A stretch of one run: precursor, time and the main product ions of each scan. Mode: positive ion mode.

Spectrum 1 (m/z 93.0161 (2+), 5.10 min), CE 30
  56.966 <100.0>
  60.958 <29.0>
  69.507 <4.3>
  75.027 <5.3>
  76.516 <13.6>
  78.512 <28.1>
  84.961 <41.3>
  91.011 <5.1>
  95.049 <14.9>
  102.971 <7.9>

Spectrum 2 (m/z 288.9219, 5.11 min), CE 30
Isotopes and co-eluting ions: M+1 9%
  67.075 <10.0>
  90.978 <100.0>
  111.002 <8.6>
  219.155 <9.5>

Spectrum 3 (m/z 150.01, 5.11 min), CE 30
  56.966 <3.7>
  84.960 <100.0>
  90.904 <3.1>
  99.004 <13.3>
  102.971 <27.0>
  105.004 <5.5>
  120.981 <13.8>
  122.020 <35.1>
  125.961 <8.2>
  138.991 <3.9>

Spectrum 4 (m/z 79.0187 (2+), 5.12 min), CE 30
  56.966 <100.0>
  58.505 <3.2>
  67.511 <24.6>
  76.516 <41.7>
  85.521 <9.9>
  88.024 <4.6>

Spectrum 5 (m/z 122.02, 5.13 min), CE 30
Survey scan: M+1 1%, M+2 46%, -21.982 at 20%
  56.966 <10.3>
  84.960 <100.0>
  85.964 <3.4>
  97.008 <5.2>
  102.971 <30.1>
  105.004 <9.8>
  122.020 <22.2>

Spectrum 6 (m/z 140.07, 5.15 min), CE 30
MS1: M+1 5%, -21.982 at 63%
  74.097 <51.7>
  80.946 <12.5>
  84.960 <35.1>
  98.956 <5.1>
  102.971 <8.3>
  114.089 <7.9>
  115.970 <4.2>
  116.966 <100.0>
  117.966 <7.4>
  140.068 <83.2>

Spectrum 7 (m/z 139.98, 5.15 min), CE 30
  74.097 <48.1>
  80.946 <13.0>
  84.960 <44.7>
  98.956 <5.5>
  102.971 <11.6>
  114.089 <8.6>
  115.970 <4.9>
  116.966 <100.0>
  117.966 <5.5>
  139.982 <49.5>

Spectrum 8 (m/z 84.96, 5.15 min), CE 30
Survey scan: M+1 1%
  56.050 <3.2>
  56.966 <100.0>
  57.034 <4.2>
  71.953 <8.9>
  84.960 <53.1>

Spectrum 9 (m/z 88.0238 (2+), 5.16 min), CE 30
  56.966 <100.0>
  67.511 <26.4>
  70.066 <5.1>
  76.516 <42.9>
  79.019 <8.5>
  85.521 <12.5>
  88.024 <15.2>

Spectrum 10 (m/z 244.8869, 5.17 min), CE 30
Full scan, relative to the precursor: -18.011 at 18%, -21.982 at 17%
  50.624 <23.6>
  51.120 <27.4>
  59.908 <24.9>
  63.725 <24.2>
  176.482 <25.3>
  216.893 <40.5>
  234.901 <100.0>

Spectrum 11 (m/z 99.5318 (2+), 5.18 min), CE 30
  56.966 <85.5>
  67.511 <29.7>
  71.050 <8.9>
  72.045 <12.2>
  76.516 <41.9>
  78.998 <17.6>
  79.019 <23.1>
  85.521 <13.6>
  88.024 <45.6>
  97.008 <100.0>

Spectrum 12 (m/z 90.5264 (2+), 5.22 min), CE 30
  56.966 <100.0>
  58.505 <3.1>
  67.511 <28.0>
  72.938 <3.6>
  76.516 <48.7>
  79.019 <7.4>
  85.521 <9.7>
  88.024 <14.9>

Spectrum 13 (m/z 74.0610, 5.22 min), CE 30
  55.055 <3.4>
  55.935 <3.7>
  56.050 <23.4>
  56.966 <51.5>
  57.034 <17.4>
  57.071 <2.6>
  58.030 <5.3>
  58.243 <2.4>
  60.679 <2.5>
  74.061 <100.0>

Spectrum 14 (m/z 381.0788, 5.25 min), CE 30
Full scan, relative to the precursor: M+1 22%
  50.794 <75.0>
  71.744 <100.0>
  88.920 <81.0>
  159.205 <86.7>
  292.947 <93.9>

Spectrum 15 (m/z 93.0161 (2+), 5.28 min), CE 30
  56.966 <100.0>
  60.958 <44.4>
  67.511 <8.1>
  72.938 <4.3>
  75.027 <4.3>
  78.513 <32.8>
  84.960 <52.6>
  91.011 <8.8>
  95.050 <9.3>
  102.971 <9.1>

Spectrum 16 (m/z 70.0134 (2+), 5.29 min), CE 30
  51.059 <7.1>
  56.712 <7.6>
  56.966 <100.0>
  67.511 <14.8>
  73.615 <8.4>
  74.718 <7.0>
  76.516 <37.2>
  77.885 <7.6>
  92.106 <14.1>
  105.213 <7.6>

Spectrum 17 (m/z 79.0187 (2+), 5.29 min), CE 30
  56.966 <100.0>
  58.506 <3.1>
  67.511 <21.3>
  76.516 <42.7>
  85.521 <9.4>
  88.024 <4.1>

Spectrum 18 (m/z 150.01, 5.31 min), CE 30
  56.966 <4.3>
  84.961 <100.0>
  99.004 <12.0>
  102.971 <27.7>
  105.004 <4.2>
  120.981 <16.4>
  122.020 <37.4>
  123.015 <4.7>
  125.962 <8.0>
  138.992 <3.8>

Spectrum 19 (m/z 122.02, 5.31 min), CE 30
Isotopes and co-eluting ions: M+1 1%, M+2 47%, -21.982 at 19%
  56.966 <10.6>
  84.961 <100.0>
  85.964 <3.2>
  97.008 <4.9>
  102.971 <29.1>
  105.004 <9.7>
  122.020 <22.1>

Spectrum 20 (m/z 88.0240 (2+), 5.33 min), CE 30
  56.966 <100.0>
  58.505 <3.9>
  67.511 <24.1>
  70.066 <5.3>
  76.516 <44.5>
  79.019 <6.2>
  85.521 <10.8>
  88.024 <15.8>

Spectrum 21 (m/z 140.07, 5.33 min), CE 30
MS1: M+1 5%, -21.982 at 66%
  74.097 <47.5>
  80.946 <12.6>
  84.960 <34.5>
  98.956 <5.4>
  102.971 <8.5>
  114.089 <8.2>
  115.971 <4.1>
  116.967 <100.0>
  117.967 <5.8>
  140.068 <79.2>

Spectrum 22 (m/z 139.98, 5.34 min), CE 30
  74.097 <46.8>
  80.946 <8.2>
  84.960 <36.5>
  102.971 <10.9>
  114.089 <9.2>
  115.970 <5.3>
  116.967 <100.0>
  117.966 <5.9>
  120.981 <6.2>
  139.982 <43.8>

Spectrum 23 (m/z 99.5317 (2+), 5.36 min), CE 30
  56.966 <92.4>
  67.511 <22.4>
  71.050 <13.5>
  72.045 <13.0>
  76.516 <39.6>
  78.998 <16.4>
  79.018 <17.6>
  85.521 <13.1>
  88.024 <47.9>
  97.008 <100.0>

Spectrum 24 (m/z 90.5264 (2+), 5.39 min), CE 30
  56.966 <100.0>
  67.511 <26.5>
  72.938 <4.0>
  76.516 <46.1>
  79.019 <7.5>
  85.521 <10.7>
  88.024 <15.2>

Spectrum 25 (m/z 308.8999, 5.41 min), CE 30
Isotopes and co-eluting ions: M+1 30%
  52.614 <88.8>
  57.729 <86.2>
  63.958 <86.4>
  68.821 <90.0>
  100.910 <94.5>
  161.418 <100.0>
  304.907 <88.8>

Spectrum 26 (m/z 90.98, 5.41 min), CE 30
  56.966 <100.0>
  72.938 <3.9>
  79.018 <8.4>
  88.024 <12.4>

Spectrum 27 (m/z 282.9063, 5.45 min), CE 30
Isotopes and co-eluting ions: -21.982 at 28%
  59.561 <100.0>
  65.779 <95.1>
  86.768 <98.5>
  170.745 <99.9>
  219.827 <99.8>
  250.206 <98.3>

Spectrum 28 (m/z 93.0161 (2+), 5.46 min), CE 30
  56.966 <100.0>
  60.959 <30.9>
  69.507 <17.7>
  76.516 <8.7>
  78.512 <27.5>
  84.961 <51.7>
  95.050 <17.3>
  102.971 <15.3>
  120.981 <5.5>
  172.525 <4.7>

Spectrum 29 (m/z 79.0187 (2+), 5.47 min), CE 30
  56.966 <100.0>
  58.505 <3.6>
  67.511 <30.2>
  76.516 <43.2>
  85.521 <6.7>
  88.024 <3.2>

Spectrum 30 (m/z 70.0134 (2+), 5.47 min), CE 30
  56.966 <100.0>
  60.958 <9.8>
  67.511 <52.8>
  76.516 <61.4>
  77.976 <8.1>
  103.639 <7.8>
  105.614 <8.1>
  107.943 <8.6>
  120.847 <7.8>
  128.497 <7.9>

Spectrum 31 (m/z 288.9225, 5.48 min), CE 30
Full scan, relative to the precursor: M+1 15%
  52.960 <8.5>
  90.977 <100.0>
  107.051 <8.7>

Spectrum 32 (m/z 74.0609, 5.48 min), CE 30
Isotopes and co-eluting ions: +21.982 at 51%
  51.437 <2.6>
  53.646 <2.7>
  55.055 <3.0>
  56.050 <24.0>
  56.966 <56.1>
  57.034 <30.2>
  57.046 <4.5>
  58.030 <11.1>
  62.191 <2.5>
  74.061 <100.0>

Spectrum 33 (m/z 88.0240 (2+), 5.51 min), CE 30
  56.966 <100.0>
  67.511 <24.1>
  70.066 <5.6>
  76.516 <45.7>
  79.018 <6.7>
  85.521 <13.8>
  88.024 <14.9>

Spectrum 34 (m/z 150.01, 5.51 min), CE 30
  84.960 <100.0>
  85.964 <3.9>
  99.004 <15.1>
  102.971 <29.7>
  105.004 <5.1>
  120.981 <16.6>
  122.020 <42.5>
  125.961 <10.0>
  132.004 <4.3>
  132.999 <3.8>

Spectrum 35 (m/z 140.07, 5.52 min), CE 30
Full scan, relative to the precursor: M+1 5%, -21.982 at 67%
  74.097 <50.7>
  80.946 <16.1>
  84.960 <37.4>
  98.956 <5.8>
  102.971 <7.5>
  114.089 <8.4>
  115.970 <3.6>
  116.967 <100.0>
  117.966 <7.3>
  140.068 <88.1>

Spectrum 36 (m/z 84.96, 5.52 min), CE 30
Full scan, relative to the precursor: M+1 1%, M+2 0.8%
  56.050 <3.2>
  56.966 <100.0>
  57.034 <4.3>
  71.953 <7.6>
  84.960 <48.5>

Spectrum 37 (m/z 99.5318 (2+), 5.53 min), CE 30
  56.966 <100.0>
  67.511 <32.2>
  71.050 <16.4>
  72.045 <12.8>
  76.516 <53.9>
  78.998 <14.1>
  79.019 <22.8>
  85.521 <12.4>
  88.024 <55.1>
  97.008 <93.5>

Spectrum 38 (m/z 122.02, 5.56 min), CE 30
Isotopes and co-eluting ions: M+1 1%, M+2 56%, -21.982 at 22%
  56.966 <11.0>
  79.019 <3.0>
  84.960 <100.0>
  88.024 <5.4>
  97.008 <6.2>
  102.971 <29.4>
  105.004 <10.8>
  122.020 <25.4>

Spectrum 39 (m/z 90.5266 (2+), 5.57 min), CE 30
  56.966 <100.0>
  58.505 <3.4>
  67.511 <26.6>
  72.938 <3.4>
  76.516 <46.2>
  79.019 <6.9>
  85.521 <10.3>
  88.024 <16.0>

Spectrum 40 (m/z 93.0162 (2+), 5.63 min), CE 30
  56.966 <100.0>
  60.958 <42.9>
  69.508 <5.6>
  75.027 <4.7>
  76.516 <8.1>
  78.513 <22.8>
  84.960 <52.0>
  91.011 <4.5>
  95.050 <14.6>
  102.971 <6.5>

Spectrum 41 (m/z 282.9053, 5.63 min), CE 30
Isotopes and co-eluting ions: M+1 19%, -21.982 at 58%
  61.994 <57.5>
  85.009 <58.0>
  124.081 <63.9>
  140.080 <69.4>
  195.832 <67.2>
  237.909 <100.0>
  246.859 <60.2>
  246.921 <63.4>

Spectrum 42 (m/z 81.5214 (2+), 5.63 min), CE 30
  53.039 <4.9>
  56.966 <100.0>
  60.959 <26.4>
  67.511 <22.2>
  69.508 <4.1>
  74.976 <4.2>
  76.516 <32.5>
  78.512 <11.4>
  79.055 <3.1>
  85.521 <4.5>

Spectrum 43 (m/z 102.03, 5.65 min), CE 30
  56.966 <39.9>
  60.045 <6.8>
  84.960 <100.0>
  85.029 <3.4>
  88.024 <3.6>
  97.008 <5.1>
  99.004 <4.5>

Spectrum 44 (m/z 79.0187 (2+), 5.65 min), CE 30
  56.966 <100.0>
  67.511 <23.4>
  76.516 <44.8>
  85.521 <9.7>

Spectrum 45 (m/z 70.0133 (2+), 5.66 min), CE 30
  56.966 <100.0>
  67.511 <13.4>
  76.516 <39.4>
  88.027 <5.3>
  92.111 <5.7>
  101.886 <6.4>
  114.342 <5.5>

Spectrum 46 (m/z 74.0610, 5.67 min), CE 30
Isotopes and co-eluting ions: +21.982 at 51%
  50.359 <3.0>
  55.055 <3.3>
  56.050 <20.3>
  56.966 <68.0>
  57.034 <18.6>
  58.030 <5.5>
  74.061 <100.0>

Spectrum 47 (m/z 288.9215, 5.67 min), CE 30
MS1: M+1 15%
  84.961 <9.0>
  90.978 <100.0>
  101.094 <9.3>

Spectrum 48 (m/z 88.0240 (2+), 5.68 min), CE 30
  56.966 <100.0>
  58.505 <4.5>
  67.511 <27.4>
  70.066 <5.1>
  76.516 <41.2>
  79.019 <8.5>
  85.521 <8.1>
  88.024 <12.0>

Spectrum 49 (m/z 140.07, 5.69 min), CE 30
  74.097 <38.6>
  80.946 <17.5>
  84.960 <15.6>
  98.956 <5.5>
  102.971 <3.2>
  114.089 <7.2>
  115.970 <4.0>
  116.966 <100.0>
  117.966 <5.8>
  140.068 <68.4>

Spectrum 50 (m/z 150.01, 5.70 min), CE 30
  84.960 <90.6>
  99.004 <31.8>
  102.971 <26.0>
  105.004 <8.4>
  107.951 <5.9>
  120.981 <12.7>
  122.019 <100.0>
  125.961 <15.5>
  128.020 <5.0>
  132.004 <5.6>

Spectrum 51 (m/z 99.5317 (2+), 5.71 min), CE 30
  56.966 <100.0>
  58.505 <7.9>
  67.511 <29.8>
  76.516 <48.7>
  78.998 <11.1>
  79.019 <25.9>
  85.521 <14.7>
  88.024 <55.5>
  97.008 <33.8>
  97.029 <7.3>

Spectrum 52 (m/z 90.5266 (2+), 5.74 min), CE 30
  56.966 <100.0>
  58.505 <4.0>
  67.511 <31.1>
  76.516 <49.0>
  79.018 <7.8>
  85.521 <11.2>
  88.024 <14.8>

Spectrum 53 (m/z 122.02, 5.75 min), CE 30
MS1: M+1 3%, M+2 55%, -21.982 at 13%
  56.966 <33.4>
  79.019 <59.4>
  84.960 <100.0>
  88.024 <85.5>
  97.008 <21.4>
  97.029 <10.5>
  99.004 <4.6>
  102.971 <32.3>
  105.004 <16.0>
  122.019 <90.2>

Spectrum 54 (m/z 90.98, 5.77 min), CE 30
  56.966 <100.0>
  79.019 <7.8>
  88.024 <12.7>

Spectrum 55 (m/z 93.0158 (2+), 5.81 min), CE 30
  56.966 <100.0>
  60.959 <80.4>
  67.511 <14.5>
  69.507 <30.6>
  71.030 <7.6>
  76.516 <15.3>
  78.512 <55.5>
  84.960 <60.6>
  102.971 <13.8>
  120.982 <7.1>

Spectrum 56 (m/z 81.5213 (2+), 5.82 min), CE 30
  56.966 <100.0>
  59.522 <6.0>
  60.958 <19.7>
  67.511 <19.7>
  68.527 <4.0>
  69.507 <3.9>
  71.030 <16.4>
  76.516 <45.3>
  78.512 <6.7>
  85.521 <14.1>

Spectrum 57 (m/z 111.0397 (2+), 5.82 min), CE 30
  55.055 <18.5>
  56.966 <81.2>
  67.511 <28.3>
  76.516 <48.3>
  79.019 <56.2>
  83.050 <16.7>
  85.521 <18.3>
  88.005 <17.3>
  88.024 <100.0>
  97.010 <17.7>

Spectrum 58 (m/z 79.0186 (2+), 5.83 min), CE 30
  56.966 <100.0>
  58.505 <3.3>
  67.511 <25.7>
  76.516 <42.6>
  85.521 <9.3>
  88.024 <3.7>

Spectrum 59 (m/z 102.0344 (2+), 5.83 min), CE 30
  56.966 <100.0>
  58.505 <5.6>
  59.061 <11.0>
  60.045 <11.4>
  67.511 <33.6>
  76.516 <44.4>
  79.019 <30.5>
  84.960 <60.2>
  85.521 <7.3>
  88.024 <37.4>

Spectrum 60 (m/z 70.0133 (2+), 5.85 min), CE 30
  56.966 <100.0>
  58.039 <3.7>
  67.511 <30.6>
  74.674 <3.6>
  76.516 <34.6>
  81.131 <4.1>
  85.521 <5.3>
  87.190 <3.6>
  92.105 <4.4>

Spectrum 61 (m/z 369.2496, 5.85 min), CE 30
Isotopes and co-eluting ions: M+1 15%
  84.081 <11.9>
  88.968 <5.0>
  128.974 <5.0>
  241.156 <11.6>
  369.251 <100.0>

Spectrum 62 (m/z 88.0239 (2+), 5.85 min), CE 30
  56.966 <100.0>
  58.505 <3.9>
  67.511 <29.2>
  70.066 <6.6>
  76.516 <44.4>
  79.018 <8.0>
  85.521 <9.0>
  88.024 <10.9>

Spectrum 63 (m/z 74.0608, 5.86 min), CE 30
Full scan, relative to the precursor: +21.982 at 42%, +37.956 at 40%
  55.055 <4.9>
  56.050 <13.3>
  56.058 <3.7>
  56.966 <44.0>
  57.034 <18.5>
  57.046 <3.6>
  57.071 <4.6>
  58.029 <11.3>
  70.101 <2.8>
  74.061 <100.0>

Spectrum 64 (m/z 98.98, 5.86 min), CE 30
  56.966 <100.0>
  79.019 <33.0>
  87.005 <11.5>
  88.024 <49.6>
  97.008 <12.9>
  97.029 <6.1>

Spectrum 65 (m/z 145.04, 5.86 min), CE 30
  56.966 <4.7>
  84.960 <100.0>
  85.964 <3.5>
  97.008 <3.6>
  99.004 <5.1>
  102.971 <29.8>
  116.966 <31.1>
  120.981 <14.9>
  122.019 <45.5>
  128.020 <5.5>

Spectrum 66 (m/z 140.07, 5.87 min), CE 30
  74.097 <25.6>
  80.946 <16.7>
  84.961 <5.3>
  98.956 <6.2>
  114.090 <5.0>
  115.971 <3.6>
  116.967 <100.0>
  117.967 <6.8>
  140.069 <50.6>

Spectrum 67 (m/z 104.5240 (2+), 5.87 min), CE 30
  56.966 <32.1>
  58.066 <47.3>
  60.082 <100.0>
  60.959 <11.0>
  67.511 <10.5>
  76.516 <11.8>
  78.512 <8.6>
  84.961 <18.2>
  88.024 <14.5>
  123.014 <17.8>

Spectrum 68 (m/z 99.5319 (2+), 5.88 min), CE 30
  56.966 <100.0>
  58.506 <6.6>
  67.511 <33.0>
  76.516 <54.6>
  79.019 <27.7>
  85.521 <17.0>
  87.005 <7.3>
  88.024 <54.8>
  97.009 <8.1>
  97.029 <11.1>

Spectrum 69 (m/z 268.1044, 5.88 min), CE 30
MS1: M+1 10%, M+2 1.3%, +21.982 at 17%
  136.062 <100.0>
  137.066 <3.4>

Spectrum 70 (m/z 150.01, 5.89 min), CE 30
  84.961 <14.3>
  97.008 <5.2>
  99.004 <31.5>
  100.025 <4.4>
  102.971 <4.0>
  122.020 <100.0>
  125.961 <13.1>
  128.020 <8.0>
  132.004 <7.8>
  146.030 <5.2>

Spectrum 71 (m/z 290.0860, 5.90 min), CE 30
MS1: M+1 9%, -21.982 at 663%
  61.056 <16.1>
  90.977 <24.0>
  266.910 <28.5>
  270.164 <17.8>
  290.086 <100.0>

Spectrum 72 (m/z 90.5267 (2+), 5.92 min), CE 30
  56.966 <100.0>
  58.505 <4.5>
  67.511 <30.8>
  76.516 <47.3>
  79.019 <8.5>
  85.521 <8.0>
  88.024 <15.1>

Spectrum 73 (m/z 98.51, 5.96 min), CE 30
  56.966 <100.0>
  71.050 <3.8>
  79.019 <33.1>
  87.005 <39.4>
  88.024 <42.2>
  96.010 <9.0>
  97.009 <12.7>

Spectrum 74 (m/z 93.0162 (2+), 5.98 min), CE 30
  56.966 <43.3>
  60.959 <77.1>
  68.527 <12.8>
  69.507 <28.4>
  71.030 <100.0>
  78.513 <39.9>
  80.035 <45.1>
  81.015 <9.6>
  84.961 <26.6>
  95.050 <10.5>

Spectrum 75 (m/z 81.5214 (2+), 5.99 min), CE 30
  56.966 <100.0>
  59.522 <15.5>
  60.958 <10.2>
  67.511 <23.7>
  68.527 <17.2>
  71.030 <48.6>
  76.516 <50.3>
  78.512 <5.5>
  85.521 <9.2>
  100.025 <3.2>

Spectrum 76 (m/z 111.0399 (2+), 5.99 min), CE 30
  56.966 <77.5>
  67.511 <29.2>
  76.516 <47.3>
  79.018 <62.8>
  85.521 <20.3>
  87.005 <59.9>
  88.005 <24.8>
  88.024 <100.0>
  97.010 <38.4>
  131.974 <13.0>

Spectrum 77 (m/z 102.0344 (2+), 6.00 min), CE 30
  56.966 <100.0>
  58.505 <6.0>
  59.061 <9.4>
  67.511 <28.8>
  76.516 <50.8>
  79.019 <27.8>
  84.961 <9.1>
  85.521 <10.3>
  88.024 <56.7>
  97.029 <7.5>

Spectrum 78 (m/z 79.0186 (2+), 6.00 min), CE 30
  56.966 <100.0>
  58.505 <3.1>
  67.511 <32.8>
  76.516 <42.5>
  85.521 <5.4>

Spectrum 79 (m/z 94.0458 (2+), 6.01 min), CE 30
  56.966 <10.0>
  59.522 <18.3>
  68.527 <11.9>
  71.030 <100.0>
  71.531 <18.8>
  72.029 <8.7>
  80.035 <47.6>
  80.536 <8.4>
  81.034 <9.0>
  84.960 <6.8>

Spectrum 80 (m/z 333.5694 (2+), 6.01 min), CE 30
  97.029 <23.4>
  108.045 <26.7>
  123.056 <8.4>
  136.062 <100.0>
  150.129 <4.9>
  216.028 <10.4>
  232.084 <5.6>
  302.042 <9.0>
  338.064 <7.8>
  445.536 <4.9>

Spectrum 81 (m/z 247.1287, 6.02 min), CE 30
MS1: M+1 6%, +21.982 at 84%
  72.082 <100.0>
  84.045 <29.1>
  118.087 <62.8>
  130.050 <28.1>
  139.063 <4.3>
  184.097 <32.5>
  196.933 <10.0>
  218.931 <4.6>
  224.929 <6.7>
  230.102 <17.3>

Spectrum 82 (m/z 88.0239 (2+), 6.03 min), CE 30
  56.966 <100.0>
  58.505 <3.5>
  67.511 <23.4>
  70.066 <15.0>
  72.081 <4.5>
  76.516 <43.8>
  79.019 <6.2>
  85.521 <11.5>
  88.024 <14.9>

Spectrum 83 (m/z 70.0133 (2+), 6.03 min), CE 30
  52.328 <4.6>
  56.966 <100.0>
  59.950 <5.7>
  60.253 <5.2>
  67.511 <33.3>
  74.732 <4.8>
  76.516 <69.5>

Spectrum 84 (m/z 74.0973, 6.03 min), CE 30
  54.437 <2.3>
  56.050 <14.9>
  56.966 <18.2>
  57.034 <20.7>
  57.071 <3.9>
  58.030 <8.4>
  59.522 <3.9>
  68.527 <3.4>
  71.030 <3.5>
  74.097 <100.0>

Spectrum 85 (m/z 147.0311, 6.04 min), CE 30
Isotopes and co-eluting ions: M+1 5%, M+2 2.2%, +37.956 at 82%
  72.082 <7.6>
  84.960 <3.3>
  88.953 <7.6>
  97.008 <17.1>
  120.024 <5.0>
  122.020 <6.3>
  123.965 <4.2>
  124.015 <100.0>
  142.026 <30.0>
  147.031 <5.2>

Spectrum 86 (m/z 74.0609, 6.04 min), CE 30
  56.050 <27.3>
  56.058 <13.9>
  56.966 <25.5>
  57.034 <23.4>
  57.071 <4.4>
  58.030 <6.6>
  59.522 <12.8>
  68.527 <6.5>
  71.029 <4.3>
  74.061 <100.0>

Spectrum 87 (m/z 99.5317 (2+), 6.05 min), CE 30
  56.966 <100.0>
  67.511 <32.8>
  76.516 <50.0>
  79.019 <23.7>
  85.521 <17.9>
  87.005 <14.6>
  88.024 <48.9>
  97.010 <8.4>
  97.029 <7.1>
  113.964 <7.1>

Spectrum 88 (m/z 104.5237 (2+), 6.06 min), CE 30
  56.966 <48.1>
  58.066 <55.5>
  60.082 <100.0>
  60.958 <33.3>
  67.511 <16.3>
  69.507 <15.3>
  76.516 <16.9>
  84.960 <28.5>
  88.024 <19.8>
  90.020 <18.5>

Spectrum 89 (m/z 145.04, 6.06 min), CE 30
  56.966 <3.6>
  84.960 <81.1>
  97.008 <7.0>
  102.971 <22.4>
  116.966 <8.0>
  120.981 <12.5>
  122.019 <100.0>

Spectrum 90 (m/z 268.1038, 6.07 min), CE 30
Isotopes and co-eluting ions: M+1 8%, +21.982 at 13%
  136.062 <100.0>
  137.066 <3.9>

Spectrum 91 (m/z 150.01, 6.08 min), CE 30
  97.008 <5.5>
  99.004 <33.2>
  105.004 <3.8>
  107.951 <4.8>
  118.035 <5.5>
  122.020 <100.0>
  125.961 <12.8>
  128.020 <11.6>
  132.004 <7.7>
  146.030 <7.2>

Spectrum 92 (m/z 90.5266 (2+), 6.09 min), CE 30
  56.966 <100.0>
  58.506 <4.7>
  67.511 <33.4>
  76.516 <49.8>
  79.019 <9.5>
  85.521 <7.4>
  88.024 <13.0>

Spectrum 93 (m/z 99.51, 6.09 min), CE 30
  56.966 <100.0>
  77.014 <3.8>
  79.019 <27.7>
  87.005 <19.6>
  88.024 <42.2>
  96.010 <5.1>
  97.010 <6.6>
  97.029 <5.0>
  98.008 <3.0>

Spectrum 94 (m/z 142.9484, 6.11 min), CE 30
  56.966 <3.8>
  84.961 <82.5>
  97.008 <6.8>
  102.971 <21.9>
  116.967 <6.1>
  120.982 <10.6>
  122.020 <100.0>

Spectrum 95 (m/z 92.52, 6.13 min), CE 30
  56.966 <35.0>
  58.962 <7.5>
  60.959 <100.0>
  71.030 <11.7>
  81.015 <11.1>
  84.961 <16.1>
  90.020 <9.4>

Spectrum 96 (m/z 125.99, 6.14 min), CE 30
  53.039 <4.9>
  56.966 <11.8>
  69.034 <3.0>
  81.034 <22.4>
  84.961 <100.0>
  99.004 <9.4>
  102.971 <25.7>
  109.029 <57.7>
  120.982 <9.3>

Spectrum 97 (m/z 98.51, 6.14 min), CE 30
  56.966 <100.0>
  71.050 <3.7>
  72.938 <5.7>
  79.019 <26.7>
  87.005 <68.8>
  88.024 <45.0>
  90.949 <3.6>
  96.010 <17.0>
  97.010 <9.9>

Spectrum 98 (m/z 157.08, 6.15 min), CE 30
  56.966 <8.2>
  88.953 <8.4>
  97.008 <20.9>
  106.992 <13.5>
  111.969 <27.7>
  125.003 <100.0>
  126.956 <7.4>
  129.979 <31.5>
  144.966 <8.1>
  157.083 <13.4>

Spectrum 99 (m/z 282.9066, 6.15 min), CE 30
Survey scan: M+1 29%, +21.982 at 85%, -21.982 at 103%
  51.102 <67.5>
  60.477 <71.4>
  75.304 <62.5>
  136.063 <100.0>
  183.107 <80.8>
  225.664 <85.7>
  235.303 <92.2>

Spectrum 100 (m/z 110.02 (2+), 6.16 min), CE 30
  56.966 <23.7>
  76.516 <17.6>
  79.019 <21.3>
  87.005 <100.0>
  88.005 <9.5>
  88.024 <27.3>
  96.010 <22.5>
  97.010 <16.9>
  113.964 <14.8>
  131.974 <21.5>

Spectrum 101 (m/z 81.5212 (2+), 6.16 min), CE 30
  56.966 <100.0>
  59.522 <18.4>
  60.958 <5.5>
  67.511 <23.9>
  68.527 <19.5>
  71.030 <55.6>
  76.516 <52.2>
  85.521 <10.2>
  88.024 <3.6>
  118.035 <4.2>

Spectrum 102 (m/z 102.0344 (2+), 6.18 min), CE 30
  56.966 <100.0>
  58.505 <6.5>
  59.061 <6.4>
  60.045 <3.8>
  67.511 <34.4>
  76.516 <46.1>
  79.019 <26.7>
  85.521 <9.0>
  88.024 <57.3>
  97.029 <8.8>

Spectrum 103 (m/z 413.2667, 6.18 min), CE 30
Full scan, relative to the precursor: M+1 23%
  67.720 <100.0>
  68.461 <78.8>
  70.776 <79.8>
  95.005 <88.7>
  190.288 <92.8>
  208.466 <92.6>

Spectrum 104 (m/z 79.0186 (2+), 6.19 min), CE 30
  56.966 <100.0>
  67.511 <21.0>
  76.516 <43.2>
  85.521 <10.0>
  88.024 <3.2>

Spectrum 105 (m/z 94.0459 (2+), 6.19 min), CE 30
  50.517 <3.5>
  59.522 <14.6>
  68.527 <14.4>
  71.030 <100.0>
  71.531 <14.3>
  72.029 <9.7>
  80.035 <49.6>
  80.536 <8.0>
  81.034 <4.7>
  82.538 <3.5>

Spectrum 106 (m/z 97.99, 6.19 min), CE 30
  56.966 <10.8>
  72.938 <8.4>
  78.000 <3.4>
  86.007 <4.7>
  87.005 <100.0>
  90.949 <6.3>
  96.010 <22.4>

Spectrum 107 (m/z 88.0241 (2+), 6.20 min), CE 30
  56.966 <100.0>
  60.045 <3.1>
  67.511 <22.8>
  70.066 <27.8>
  71.050 <4.1>
  72.081 <6.0>
  76.516 <47.3>
  79.018 <6.3>
  85.521 <16.0>
  88.024 <13.4>

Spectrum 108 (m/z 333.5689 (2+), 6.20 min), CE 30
  97.029 <19.1>
  108.045 <13.4>
  125.071 <14.7>
  136.062 <100.0>
  204.065 <3.2>
  216.027 <11.2>
  232.082 <4.5>
  302.040 <21.9>
  320.053 <11.8>
  338.061 <11.3>

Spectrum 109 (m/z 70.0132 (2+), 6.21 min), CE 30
  56.966 <100.0>
  64.119 <5.0>
  67.511 <11.0>
  76.516 <29.7>
  113.529 <5.8>
  122.498 <6.7>

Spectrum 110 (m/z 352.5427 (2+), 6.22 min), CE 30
  51.474 <13.4>
  52.960 <12.8>
  57.524 <13.6>
  87.644 <13.1>
  136.061 <100.0>
  167.081 <15.2>
  204.098 <13.8>
  233.964 <14.7>
  322.073 <13.4>

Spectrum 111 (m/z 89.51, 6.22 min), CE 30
  56.966 <100.0>
  72.082 <3.9>
  79.019 <10.2>
  87.005 <4.3>

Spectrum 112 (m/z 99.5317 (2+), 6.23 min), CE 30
  56.966 <100.0>
  67.511 <29.9>
  76.516 <44.5>
  79.019 <24.3>
  85.521 <17.6>
  87.005 <20.9>
  88.024 <42.7>
  96.010 <10.8>
  97.010 <9.4>
  113.964 <8.5>

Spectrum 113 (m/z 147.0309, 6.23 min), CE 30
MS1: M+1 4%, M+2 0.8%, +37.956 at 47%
  72.081 <5.7>
  88.953 <4.2>
  97.008 <14.7>
  122.020 <6.5>
  124.015 <100.0>
  142.026 <32.1>
  147.031 <4.5>

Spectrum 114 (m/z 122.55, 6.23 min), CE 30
  56.966 <49.2>
  70.013 <5.4>
  79.019 <71.3>
  88.024 <100.0>
  97.008 <6.8>
  97.029 <9.0>

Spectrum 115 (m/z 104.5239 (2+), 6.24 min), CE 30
  56.966 <53.5>
  58.066 <56.0>
  60.082 <100.0>
  60.959 <52.9>
  69.507 <25.9>
  78.512 <37.0>
  81.015 <21.1>
  84.961 <27.4>
  88.024 <18.0>
  90.020 <30.1>

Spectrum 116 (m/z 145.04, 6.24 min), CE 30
  84.960 <47.6>
  97.008 <7.0>
  102.971 <14.5>
  120.981 <7.4>
  122.020 <100.0>

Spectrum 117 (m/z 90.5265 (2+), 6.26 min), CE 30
  56.966 <100.0>
  58.506 <5.8>
  67.511 <35.7>
  76.516 <46.7>
  79.019 <9.4>
  85.521 <8.3>
  88.024 <16.3>

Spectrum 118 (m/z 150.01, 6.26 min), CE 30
  97.008 <4.6>
  99.004 <32.8>
  100.025 <4.7>
  107.951 <3.7>
  118.035 <5.3>
  122.020 <100.0>
  125.961 <10.9>
  128.020 <12.4>
  132.004 <8.2>
  146.030 <6.7>

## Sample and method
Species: Zea mays
Instrument: Thermo Q Exactive Orbitrap
Method: positive mode
Time: 16 days after pollination
Material: Maize kernel
Treatment: control temperature (normal day / normal night)
This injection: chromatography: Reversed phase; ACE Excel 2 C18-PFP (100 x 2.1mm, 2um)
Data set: 2014 Biotron Experiment Metabolites
